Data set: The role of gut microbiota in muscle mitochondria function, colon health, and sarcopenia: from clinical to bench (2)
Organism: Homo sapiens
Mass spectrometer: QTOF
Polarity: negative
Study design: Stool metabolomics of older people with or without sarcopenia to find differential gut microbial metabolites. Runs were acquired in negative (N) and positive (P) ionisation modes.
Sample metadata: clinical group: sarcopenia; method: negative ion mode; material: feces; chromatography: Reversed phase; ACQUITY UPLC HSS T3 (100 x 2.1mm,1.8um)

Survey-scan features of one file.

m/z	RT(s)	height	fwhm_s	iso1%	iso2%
243.124	205	2.6e2	4	-	-
372.213	206	6.1e2	3	-	-
300.193	206	3.5e2	2	-	-
186.882	206	2.6e2	3	-	-
177.845	206	7.4e2	47	-	-
408.092	206	3.9e2	2	-	-
345.097	207	9.3e2	5	-	-
357.082	207	9.0e2	3	-	-
224.827	207	5.6e2	52	-	-
164.071	207	5.4e2	3	-	-
426.065	207	4.1e2	2	-	-
340.079	207	1.4e3	2	-	-
151.039	207	9.3e2	4	-	-
115.004	207	8.0e2	4	-	-
339.072	207	6.7e2	3	-	-
222.830	207	6.4e2	50	-	-
344.113	207	4.6e2	2	-	-
423.023	207	4.3e2	2	-	-
439.054	207	3.5e2	2	-	-
223.844	208	6.3e2	15	-	-
983.990	208	3.7e2	5	-	-
201.025	208	2.8e2	6	-	-
379.175	208	1.5e3	3	-	-
209.083	209	5.1e2	4	-	-
438.104	209	4.3e2	2	-	-
220.846	209	3.6e2	9	-	-
415.152	209	3.4e2	2	-	-
375.107	209	5.6e2	3	-	-
165.103	210	5.2e2	2	-	-
127.077	210	3.9e2	6	-	-
145.862	210	3.6e2	16	-	-
181.050	210	2.8e2	7	-	-
241.106	210	2.8e2	4	-	-
185.875	210	2.6e2	3	-	-
130.087	210	6.4e2	3	-	-
195.933	210	5.9e2	31	-	-
232.059	211	1.3e3	6	-	-
146.091	211	2.9e2	4	-	-
523.217	211	3.8e2	2	-	-
184.884	211	3.6e2	18	-	-
